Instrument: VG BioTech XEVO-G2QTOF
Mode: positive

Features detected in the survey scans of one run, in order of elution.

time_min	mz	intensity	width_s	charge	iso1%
0.08	171.991	1.9e2	2	-	-
0.08	149.930	1.1e2	2	-	-
0.08	143.953	1.2e2	2	-	-
0.11	89.939	1.1e2	4	-	-
0.11	96.959	1.8e2	2	-	-
0.11	147.930	1.6e2	1	-	-
0.13	182.962	2.0e2	2	-	-
0.14	96.961	1.2e2	7	-	-
0.14	107.950	1.4e2	2	-	-
0.16	139.962	2.6e2	6	-	-
0.16	145.956	1.7e2	3	-	-
0.16	149.930	1.2e2	2	-	-
0.17	159.969	2.4e2	5	-	-
0.17	172.954	1.4e2	3	-	-
0.19	97.968	2.3e2	4	-	-
0.20	186.981	1.3e2	6	-	-
0.20	184.988	1.6e2	4	-	-
0.21	163.942	3.0e2	6	-	-
0.21	171.991	1.6e2	5	-	-
0.22	97.973	1.3e2	3	-	-
0.22	184.983	2.6e2	1	-	-
0.22	154.964	1.2e2	2	-	-
0.23	139.964	1.7e2	6	-	-
0.23	96.963	1.4e2	2	-	-
0.23	128.971	1.4e2	3	-	-
0.23	149.937	1.3e2	2	-	-
0.24	118.944	2.3e2	4	-	-
0.25	169.976	1.1e2	2	-	-
0.25	161.971	1.3e2	1	-	-
0.26	118.940	2.5e2	7	-	-
0.26	163.939	2.0e2	3	-	-
0.27	157.998	1.3e2	2	-	-
0.27	159.965	2.9e2	3	-	-
0.27	145.926	1.4e2	3	-	-
0.28	142.961	2.1e2	1	-	-
0.28	154.965	1.3e2	3	-	-
0.28	154.987	1.1e2	2	-	-
0.29	139.961	2.7e2	3	-	-
0.29	97.968	1.6e2	3	-	-
0.29	142.964	1.8e2	2	-	-
0.29	145.931	1.7e2	5	-	-
0.30	182.981	2.2e2	2	-	-
0.31	147.933	1.9e2	4	-	-
0.31	156.965	1.4e2	5	-	-
0.31	184.989	2.0e2	4	-	-
0.32	145.952	1.3e2	3	-	-
0.32	200.126	1.2e2	8	-	-
0.32	159.969	3.0e2	3	-	-
0.35	171.992	1.4e2	3	-	-
0.35	159.963	2.6e2	3	-	-
0.35	97.964	1.4e2	2	-	-
0.36	154.966	1.6e2	3	-	-
0.37	145.933	1.2e2	3	-	-
0.37	182.985	3.8e2	8	-	-
0.37	96.960	2.1e2	2	-	-
0.38	107.949	2.2e2	1	-	-
0.38	128.951	4.1e2	14	-	-
0.39	135.945	4.1e2	11	-	-
0.39	145.928	1.9e2	5	-	-
0.40	258.889	1.5e2	2	-	-
0.40	142.960	2.1e2	3	-	-
0.40	182.961	1.2e2	5	-	-
0.42	143.958	2.1e2	5	-	-
0.42	96.960	1.8e2	2	-	-
0.42	145.929	1.7e2	1	-	-
0.43	117.936	1.9e2	3	-	-
0.43	107.953	1.3e2	3	-	-
0.43	118.945	1.3e2	4	-	-
0.44	117.934	2.2e2	3	-	-
0.44	159.966	2.9e2	2	-	-
0.45	107.950	1.8e2	4	-	-
0.46	145.955	1.7e2	4	-	-
0.46	114.970	1.1e2	1	-	-
0.47	156.963	1.4e2	2	-	-
0.47	163.941	2.5e2	6	-	-
0.47	145.928	1.7e2	3	-	-
0.48	163.938	2.4e2	7	-	-
0.48	154.968	1.4e2	3	-	-
0.50	171.990	2.1e2	4	-	-
0.50	133.946	1.4e2	3	-	-
0.51	97.970	1.6e2	4	-	-
0.52	143.958	2.8e2	4	-	-
0.52	159.964	2.1e2	6	-	-
0.52	96.961	1.6e2	5	-	-
0.54	142.961	2.5e2	3	-	-
0.54	184.986	2.2e2	3	-	-
0.55	96.962	1.7e2	3	-	-
0.55	186.981	1.2e2	3	-	-
0.57	159.968	3.3e2	8	-	-
0.58	145.929	2.3e2	3	-	-
0.58	117.934	2.0e2	2	-	-
0.59	128.949	4.0e2	8	-	-
0.59	171.992	1.3e2	2	-	-
0.59	143.961	2.4e2	2	-	-
0.59	107.950	1.8e2	3	-	-
0.60	182.980	1.7e2	3	-	-
0.60	145.955	1.2e2	2	1	19
0.61	97.970	1.5e2	2	-	-
0.61	135.947	3.4e2	5	-	-
0.62	147.931	1.6e2	5	-	-
0.62	149.930	1.4e2	5	-	-
0.62	143.958	3.2e2	1	-	-
0.62	142.959	1.8e2	3	-	-
0.63	154.964	1.1e2	6	-	-
0.63	184.982	1.9e2	6	-	-
0.66	96.960	2.1e2	4	-	-
0.66	140.993	1.1e2	5	-	-
0.66	145.932	1.5e2	5	-	-
0.67	118.942	3.0e2	5	-	-
0.67	171.991	1.3e2	1	-	-
0.67	156.969	1.1e2	2	-	-
0.68	117.935	1.8e2	2	-	-
0.68	163.940	2.2e2	4	-	-
0.69	139.961	1.6e2	5	-	-
0.70	232.923	1.1e2	4	-	-
0.74	107.003	3.2e2	4	-	-
0.74	74.531	2.4e2	5	-	-
0.74	83.036	1.2e2	4	-	-
0.76	94.547	1.8e2	5	-	-
0.87	106.050	2.3e2	7	-	-
0.88	87.043	1.8e2	9	-	-
0.88	116.031	1.5e2	6	-	-
0.88	150.064	1.1e2	5	-	-
0.89	98.984	3.6e2	9	-	-
0.95	147.067	3.9e2	5	-	-
0.95	414.052	3.5e2	3	-	-
0.95	101.021	2.3e2	12	-	-
0.95	486.032	2.2e2	5	-	-
0.95	133.049	1.7e2	8	-	-
0.95	182.082	1.4e2	9	-	-
0.95	95.050	1.3e2	5	-	-
0.96	143.032	4.2e2	8	-	-
0.96	351.067	3.7e2	6	-	-
0.96	69.034	3.4e2	8	-	-
0.96	332.135	3.3e2	7	-	-
0.96	397.044	3.3e2	5	-	-
0.96	264.018	3.1e2	4	-	-
0.96	279.043	2.9e2	10	-	-
0.96	102.090	2.7e2	7	-	-
0.96	272.114	2.7e2	5	-	-
0.96	348.068	2.3e2	6	-	-
0.96	146.119	2.2e2	5	-	-
0.96	333.070	2.0e2	7	-	-
0.96	837.141	2.0e2	5	-	-
0.96	361.133	1.8e2	3	-	-
0.96	171.027	1.6e2	8	-	-
0.96	206.103	1.3e2	10	-	-
0.98	141.018	3.9e2	6	-	-
0.98	384.089	3.2e2	5	-	-
0.98	128.070	3.1e2	4	-	-
0.98	664.118	2.6e2	5	-	-
0.98	397.035	2.5e2	8	-	-
0.98	837.114	2.4e2	5	-	-
0.98	158.117	2.1e2	8	-	-
0.98	84.079	1.5e2	7	-	-
0.98	70.065	1.5e2	6	-	-
0.98	240.108	1.4e2	4	-	-
0.98	188.129	1.4e2	5	-	-
0.98	279.057	1.1e2	13	-	-
1.00	405.006	3.9e2	6	-	-
1.00	233.058	3.8e2	6	-	-
1.00	495.006	3.3e2	8	-	-
1.00	516.999	3.2e2	10	-	-
1.00	162.022	3.0e2	8	-	-
1.00	337.090	3.0e2	8	-	-
1.00	404.999	1.8e2	10	-	-
1.00	310.105	1.3e2	7	-	-
1.00	131.034	1.3e2	14	-	-
1.01	291.015	2.0e2	6	-	-
1.01	463.065	1.5e2	8	-	-
1.02	124.037	2.9e2	7	-	-
1.02	220.117	1.2e2	6	-	-
1.06	190.106	3.4e2	10	-	-
1.06	113.963	2.7e2	6	-	-
1.07	132.144	1.2e2	4	-	-
1.08	89.023	3.8e2	8	-	-
1.08	231.966	2.0e2	4	-	-
1.08	130.970	1.6e2	4	-	-
1.08	393.978	1.5e2	3	-	-
1.09	190.110	2.2e2	2	-	-
1.09	145.054	1.4e2	2	-	-
1.09	388.984	1.1e2	4	-	-
1.10	202.952	3.6e2	6	-	-
1.10	543.125	3.1e2	4	-	-
1.10	143.036	2.6e2	4	-	-
1.10	229.977	2.6e2	3	-	-
1.10	206.957	2.5e2	3	-	-
1.10	157.021	2.4e2	3	-	-
1.10	216.966	1.6e2	11	-	-
1.10	344.087	1.5e2	6	-	-
1.10	171.030	1.4e2	3	-	-
1.10	291.021	3.1e2	3	-	-
1.10	310.092	3.0e2	2	-	-
1.10	101.024	2.5e2	3	-	-
1.10	128.950	2.1e2	4	-	-
1.11	285.911	2.9e2	3	-	-
1.11	150.078	2.6e2	5	-	-
1.11	177.956	1.7e2	4	-	-
1.11	351.062	1.4e2	4	-	-
1.12	334.971	1.5e2	3	-	-
